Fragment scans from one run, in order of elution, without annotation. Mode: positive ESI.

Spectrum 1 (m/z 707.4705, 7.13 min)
661.691 999
393.292 927
221.147 871
226.950 842
376.153 828
442.950 814
365.229 799
350.867 756
361.262 756
484.873 742
291.925 728
385.169 728
356.008 714
467.292 699
553.864 671
447.190 656
352.846 628
705.788 614

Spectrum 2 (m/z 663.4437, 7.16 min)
547.337 999
135.005 815
356.227 789
385.162 789
304.917 776
318.177 776
314.940 763
554.821 763
328.237 750
336.196 750
376.289 683
643.083 670
660.259 670
226.953 644
661.380 618
494.789 591
518.379 591
210.925 578

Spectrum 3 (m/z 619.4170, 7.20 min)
262.920 999
226.952 666
292.909 654
559.376 654
294.946 643
134.998 607
273.221 583
289.157 583
461.857 583
320.894 571
381.300 571
433.886 547
405.209 535
378.914 524
402.262 524
461.301 524
617.363 511
408.847 488

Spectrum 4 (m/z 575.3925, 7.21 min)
334.897 999
217.149 933
333.278 901
444.824 884
543.344 884
532.267 868
282.887 851
233.950 819
307.158 802
288.922 786
340.889 769
224.093 753
247.892 753
387.061 737
573.371 737
317.133 688
403.293 688
374.915 672

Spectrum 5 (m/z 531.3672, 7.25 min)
255.940 999
238.960 935
158.968 872
194.939 872
262.915 872
503.231 872
172.098 808
411.359 808
116.049 793
474.305 777
148.952 745
317.950 745
491.033 745
515.244 729
242.861 698
340.919 698
261.115 682
324.878 682

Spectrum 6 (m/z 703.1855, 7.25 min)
383.070 999
385.069 423
384.073 241
172.117 177
386.066 69
140.142 66
234.032 50
116.053 46
325.995 33
354.040 33
383.020 29
387.063 29
173.105 28
347.911 26
471.942 25
173.123 24
387.254 24
415.052 24

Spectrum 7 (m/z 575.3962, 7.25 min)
107.968 999
172.114 780
417.305 780
539.829 780
312.257 711
404.293 684
252.896 670
405.210 670
223.090 657
220.937 630
309.192 630
558.394 616
518.284 602
217.939 588
391.310 588
403.250 575
337.108 547
311.261 534

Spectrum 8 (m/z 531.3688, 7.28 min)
376.876 999
326.005 955
383.063 955
207.110 940
383.227 925
172.120 896
495.218 882
429.331 823
325.144 764
200.051 749
473.308 749
529.265 749
319.228 735
416.281 735
433.220 691
220.934 661
262.922 661
474.374 647

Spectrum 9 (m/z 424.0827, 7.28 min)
116.053 999
172.113 615
228.963 233
385.074 218
383.068 215
140.144 197
408.341 182
235.053 154
285.151 146
310.211 146
307.148 141
171.123 138
349.204 138
244.924 136
288.023 133
134.149 131
236.037 131
325.996 131

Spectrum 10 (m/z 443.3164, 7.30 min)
183.098 999
365.442 922
331.116 876
261.954 861
198.091 845
378.185 845
243.872 814
415.185 814
223.098 799
171.003 784
259.989 784
261.137 722
441.447 722
385.258 707
404.296 661
254.157 630
312.082 630
381.222 599

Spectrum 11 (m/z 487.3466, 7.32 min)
485.303 999
185.045 870
484.330 813
379.065 771
423.798 771
200.950 757
329.861 685
369.203 685
405.770 642
183.114 585
265.970 585
368.190 542
371.386 342
483.380 228

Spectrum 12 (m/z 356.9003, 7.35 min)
355.279 999
127.098 207
114.080 195
288.930 192
331.222 186
107.966 161
245.227 158
338.356 149
289.168 140
220.937 125
97.100 113
238.222 110
238.953 110
207.812 91
291.216 88
213.104 79
355.149 73

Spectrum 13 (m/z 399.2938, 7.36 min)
233.120 999
113.098 810
123.114 781
151.109 753
269.317 724
129.020 680
194.939 680
150.129 666
283.266 666
224.931 651
109.100 608
129.988 593
341.213 593
287.128 579
353.771 579
148.939 507
383.024 492
239.163 463

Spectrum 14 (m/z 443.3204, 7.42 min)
231.143 999
111.045 911
123.042 866
216.986 852
275.054 808
185.097 779
284.890 720
332.891 705
209.958 690
440.204 690
270.914 646
275.133 646
168.936 573
278.952 558
354.850 485
405.199 338

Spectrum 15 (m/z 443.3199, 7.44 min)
166.098 999
441.290 936
128.950 872
151.153 840
383.239 840
323.220 793
210.126 777
441.227 697
304.157 666
321.923 650
423.226 650
220.938 603
301.142 587
336.897 476
368.211 476
309.155 380
172.962 317

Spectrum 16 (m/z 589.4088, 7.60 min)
325.254 999
226.941 983
339.175 983
245.981 904
352.905 904
393.284 888
554.383 872
402.881 841
420.330 825
200.944 793
333.280 793
132.987 761
236.137 761
299.188 745
289.157 729
491.292 714
529.378 698
290.149 682

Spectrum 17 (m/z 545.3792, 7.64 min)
459.380 999
360.884 983
467.396 902
111.977 854
428.523 854
475.355 725
375.286 709
543.303 677
294.885 644
413.233 644
427.202 644
527.330 596
249.028 580
417.273 580
442.837 580
491.403 580
481.256 564
270.740 515

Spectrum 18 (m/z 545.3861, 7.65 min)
459.799 999
344.179 939
140.959 879
107.966 820
433.270 805
541.371 730
542.919 700
124.081 686
302.884 641
345.244 626
369.931 596
445.384 596
507.226 596
283.106 581
340.215 581
378.338 567
341.302 552
331.846 522

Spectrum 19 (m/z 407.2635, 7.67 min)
282.182 999
295.151 618
149.027 468
274.180 460
292.947 452
215.114 444
273.087 436
163.110 428
274.915 420
221.112 396
159.009 381
306.247 381
136.976 372
223.129 341
347.181 341
281.172 309
107.965 277
351.174 270

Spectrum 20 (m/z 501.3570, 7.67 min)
158.966 999
402.811 672
344.870 623
397.084 623
226.941 603
300.903 594
232.917 534
457.805 465
485.318 455
171.020 445
370.900 386
227.956 376
302.888 346
496.668 326
275.093 316
473.362 316
460.337 267
262.925 247

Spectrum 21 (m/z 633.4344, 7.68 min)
226.953 999
158.966 347
300.910 335
280.890 323
294.947 317
184.067 306
370.337 300
378.342 300
90.980 288
365.904 288
407.285 288
573.369 288
352.903 282
200.953 276
365.113 270
241.023 259
241.140 259
277.137 259

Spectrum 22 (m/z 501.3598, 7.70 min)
226.950 999
441.331 655
305.157 601
361.274 601
305.248 548
255.120 537
322.898 526
314.037 483
443.307 483
358.134 473
158.963 440
447.334 440
380.128 430
171.014 419
323.202 387
445.333 387
432.848 365
458.149 365

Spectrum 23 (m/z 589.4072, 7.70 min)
219.113 999
373.261 915
158.964 846
580.265 791
205.133 749
233.093 749
269.007 721
333.276 680
423.258 666
554.343 652
452.323 624
459.236 597
549.308 597
587.421 569
291.189 555
527.294 527
541.361 513
556.398 485

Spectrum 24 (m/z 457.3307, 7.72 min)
184.072 999
418.115 883
295.216 753
313.209 709
175.148 666
411.322 666
161.030 651
223.096 623
314.270 623
331.211 536
349.222 463
170.957 333
291.223 319

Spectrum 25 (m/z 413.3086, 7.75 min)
90.985 999
119.082 828
339.147 779
371.172 743
224.102 694
157.017 646
393.186 646
367.195 621
311.183 585
313.068 585
295.199 536
349.189 475
365.181 475
159.006 439
348.208 439
313.198 414
329.168 292
137.097 244

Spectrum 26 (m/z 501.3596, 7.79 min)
185.126 999
90.983 862
295.148 862
209.082 762
303.223 712
404.837 675
481.335 675
294.939 662
452.687 624
334.115 612
476.197 612
181.087 600
363.243 600
226.952 549
342.903 549
434.268 537
219.213 525
306.249 525

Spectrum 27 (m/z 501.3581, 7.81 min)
375.181 999
158.967 928
469.213 828
199.033 814
376.852 757
379.174 728
208.079 714
380.391 685
262.931 671
135.109 642
314.167 642
486.215 614
345.206 585
373.133 585
335.243 571
222.199 500
352.069 500
499.336 500

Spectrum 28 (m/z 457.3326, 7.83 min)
229.153 999
315.159 825
256.919 698
311.201 698
276.915 682
311.145 666
455.316 634
347.224 603
188.915 571
313.142 571
324.900 571
391.169 555
344.135 539
385.267 539
384.869 492
454.179 428
344.102 381
451.209 333

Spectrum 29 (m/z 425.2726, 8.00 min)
205.158 999
288.938 876
367.168 876
117.997 845
281.176 830
124.989 815
368.848 815
217.000 799
423.241 769
245.233 722
423.270 691
376.203 676
387.281 615
171.074 599
310.902 599
320.951 584
367.237 568
423.196 568

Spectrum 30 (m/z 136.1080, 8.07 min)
121.088 999
136.112 585
120.079 488
134.095 381
106.065 355
119.073 174
122.095 168
118.070 165
121.007 133
95.069 124

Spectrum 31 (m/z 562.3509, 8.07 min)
173.080 999
202.957 823
288.918 776
297.240 764
472.866 705
519.262 682
226.940 646
342.298 635
347.286 635
516.879 599
220.937 564
356.910 552
503.176 552
504.368 552
559.432 552
396.848 529
437.246 529
294.051 517

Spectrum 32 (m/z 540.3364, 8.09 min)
200.954 999
297.271 393
266.925 377
232.118 344
383.137 306
537.859 306
111.111 300
341.297 295
380.861 284
262.921 278
265.146 262
225.104 257
268.941 257
491.218 251
265.960 235
115.088 229
226.953 229
503.413 224

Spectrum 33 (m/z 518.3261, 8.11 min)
498.497 999
197.090 984
433.179 939
440.145 924
337.858 879
363.169 775
451.211 745
515.429 701
294.933 686
503.325 671
485.317 656
396.853 641
459.325 641
332.139 626
333.272 626
515.371 626
314.934 596
381.282 596

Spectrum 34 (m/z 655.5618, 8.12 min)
339.286 999
340.295 344
337.224 205
223.168 156
226.947 153
653.384 153
338.052 141
434.870 136
235.127 134
337.127 129
341.296 129
582.890 126
160.975 124
175.958 116
338.220 114
188.027 111
226.121 106
381.219 106

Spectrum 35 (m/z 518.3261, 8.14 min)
336.955 999
318.901 769
158.965 724
189.136 689
516.428 654
138.059 620
293.175 620
515.389 609
403.274 597
226.952 586
516.397 586
117.089 551
461.362 551
243.954 540
244.918 528
339.290 517
398.890 517
516.341 494

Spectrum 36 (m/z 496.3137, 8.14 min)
226.953 999
158.965 342
267.091 246
248.924 233
287.188 216
133.093 209
295.114 205
493.409 185
358.895 181
323.209 178
386.233 174
131.071 171
392.311 171
289.927 168
315.099 168
430.904 161
476.380 157
362.918 154

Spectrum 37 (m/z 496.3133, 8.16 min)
226.949 999
158.968 323
137.064 217
184.069 208
407.187 205
322.204 192
256.230 189
262.925 183
376.872 174
404.221 174
188.103 168
264.923 168
369.245 161
237.111 158
459.410 158
294.946 155
327.927 152
367.924 146

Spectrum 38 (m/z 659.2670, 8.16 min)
200.961 999
200.930 654
251.900 632
312.906 608
123.046 586
407.243 586
418.281 586
424.212 574
564.188 551
385.275 540
519.494 528
521.160 528
535.486 505
421.908 482
243.205 471
520.156 471
534.487 471
520.238 459

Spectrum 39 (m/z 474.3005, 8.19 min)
200.954 999
472.369 414
471.364 338
250.194 288
265.954 283
341.294 278
399.184 273
291.148 267
272.938 262
336.929 257
385.197 257
218.121 252
270.979 237
364.166 232
403.317 232
221.177 227
278.204 227
242.938 222

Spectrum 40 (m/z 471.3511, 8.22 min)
196.983 999
184.899 873
332.121 860
251.114 797
129.986 759
469.321 683
197.971 594
123.052 518
200.947 506
265.951 506
275.149 506
371.195 506
401.242 493
469.209 493
321.319 481
311.931 455
353.153 430
403.257 392

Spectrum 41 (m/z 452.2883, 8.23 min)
255.043 999
301.224 953
246.944 938
434.318 938
155.016 815
259.128 799
177.126 676
342.188 630
413.254 600
220.908 584
178.134 569
379.918 523
404.325 523
437.230 492
235.093 461
386.984 353
135.001 261

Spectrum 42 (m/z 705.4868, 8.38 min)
200.951 999
559.419 702
184.069 637
243.941 637
364.930 625
104.114 604
434.865 604
481.190 593
670.463 593
226.952 582
363.209 571
135.121 527
294.937 516
362.929 516
185.074 505
249.140 494
576.879 494
378.918 472

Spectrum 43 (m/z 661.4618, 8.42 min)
200.947 999
343.223 918
383.261 877
308.901 850
491.341 850
271.103 729
381.304 729
226.944 715
659.322 702
380.993 675
659.092 675
436.493 661
564.372 661
336.169 648
446.277 648
495.261 634
321.279 621
349.262 607

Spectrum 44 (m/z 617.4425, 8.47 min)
482.234 999
129.986 890
246.125 862
192.103 849
210.928 794
309.209 794
134.998 739
381.285 739
300.906 725
233.089 711
259.166 684
283.078 671
504.467 657
261.111 643
439.184 629
430.924 616
451.189 616
213.113 589

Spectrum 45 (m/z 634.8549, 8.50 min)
226.949 999
158.964 256
294.943 192
305.167 186
412.873 171
422.316 171
267.117 152
506.902 152
364.902 149
360.868 134
564.911 134
227.956 122
315.215 122
369.253 122
224.892 119
500.835 119
495.372 113
631.507 113

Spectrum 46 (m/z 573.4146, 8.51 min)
416.898 999
255.131 912
521.954 854
226.951 767
439.354 680
216.917 622
327.917 608
382.295 565
368.346 536
372.149 536
168.943 507
296.900 507
531.872 507
569.987 478
206.119 463
515.364 449
381.296 420
522.759 420

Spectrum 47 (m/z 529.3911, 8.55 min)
509.365 999
359.215 924
395.261 880
393.194 850
132.987 820
169.050 791
347.139 746
332.890 686
287.117 656
234.956 641
448.880 567
341.246 492
474.392 492
525.859 388
496.849 358
526.220 313
346.746 298
362.057 298

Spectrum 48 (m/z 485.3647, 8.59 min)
116.053 999
314.164 726
355.179 726
216.918 661
145.996 649
186.915 636
447.287 636
369.200 623
129.991 558
280.893 545
465.328 519
483.262 493
317.098 441
287.164 415

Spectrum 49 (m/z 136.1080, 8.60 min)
121.088 999
134.098 467
106.065 356
120.081 204
136.111 134
107.077 109
104.063 102
122.091 98
119.067 95
109.055 84
93.074 82
91.050 79
105.070 55
120.131 55
121.152 47
123.076 45
120.900 30

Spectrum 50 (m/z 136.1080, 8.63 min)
121.088 999
120.083 270
134.095 150
133.087 112
122.085 93
105.053 82
107.069 74
106.065 58
122.882 50
122.988 30

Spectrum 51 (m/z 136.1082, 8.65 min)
121.089 999
120.080 510
106.065 437
136.111 358
134.099 147
94.072 111
123.039 90
105.054 86
122.093 85
122.873 85
118.066 76
104.043 60
121.848 41
107.087 36
70.064 35
91.054 35
123.059 31
120.981 28

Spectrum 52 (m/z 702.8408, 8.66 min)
226.950 999
362.921 201
158.963 198
430.841 195
430.921 179
367.854 166
184.069 163
243.950 163
490.221 160
342.302 156
393.300 156
341.272 147
253.146 144
230.934 140
337.218 140
502.877 140
608.102 140
389.894 131

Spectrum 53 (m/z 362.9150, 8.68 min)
158.962 999
149.021 392
226.948 392
159.967 312
217.131 240
123.116 232
361.273 168
113.071 164
361.182 160
90.976 136
360.279 112
226.977 80

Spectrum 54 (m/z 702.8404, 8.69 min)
226.951 999
362.929 389
294.939 259
290.933 204
158.973 176
295.934 176
397.292 173
432.896 173
375.936 160
660.841 148
429.272 139
266.977 136
663.411 133
700.457 133
309.986 130
298.913 123
338.300 123
391.274 123

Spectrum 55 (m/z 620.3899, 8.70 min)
417.923 999
133.087 985
381.296 828
340.919 814
430.900 814
483.288 785
300.881 742
582.750 742
386.177 728
559.386 728
305.233 685
414.857 685
617.937 685
290.214 671
328.879 671
227.958 657
424.195 657
513.961 642

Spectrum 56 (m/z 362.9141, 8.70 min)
158.963 999
226.954 489
90.977 366
150.029 310
149.028 298
361.235 203
209.079 179
230.057 171
160.853 167
232.039 163
249.153 159
270.248 155
225.908 151
256.262 143
361.126 119
361.315 115
251.133 99

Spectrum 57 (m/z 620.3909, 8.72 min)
226.948 999
336.930 678
618.453 666
200.954 641
609.867 616
609.415 592
265.974 580
472.892 580
506.970 580
608.875 580
311.113 555
399.896 555
617.469 542
488.378 530
350.350 518
618.404 518
305.244 481
291.909 444

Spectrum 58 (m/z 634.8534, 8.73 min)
226.950 999
158.961 260
144.071 183
160.970 183
162.948 170
273.083 163
598.406 158
151.151 140
304.143 140
179.140 133
294.949 125
598.892 123
258.916 118
311.226 118
305.209 115
258.888 110
203.137 108
227.950 108

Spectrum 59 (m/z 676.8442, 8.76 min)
200.952 999
336.924 528
430.918 201
321.183 174
226.956 159
226.983 154
164.123 151
265.967 143
415.218 143
301.206 133
338.927 128
407.284 123
353.288 121
510.880 121
615.435 121
349.185 113
375.930 113
576.895 113

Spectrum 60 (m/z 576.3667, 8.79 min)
246.944 999
573.425 828
523.279 813
523.348 728
441.904 714
210.113 699
553.350 699
507.351 685
288.924 657
296.682 657
572.862 657
226.959 642
573.477 642
430.895 613
573.353 613
526.302 599
569.343 585
372.169 528

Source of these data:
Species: Acropora yongei
MS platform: maXis
Study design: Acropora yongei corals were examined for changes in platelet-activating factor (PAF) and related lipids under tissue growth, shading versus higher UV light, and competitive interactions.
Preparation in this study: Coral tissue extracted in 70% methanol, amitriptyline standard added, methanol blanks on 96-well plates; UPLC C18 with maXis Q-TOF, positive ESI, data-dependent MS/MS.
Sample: material: coral tissue extract; extract: 70% methanol; method: C18 UPLC, positive ESI, maXis Q-TOF
Title: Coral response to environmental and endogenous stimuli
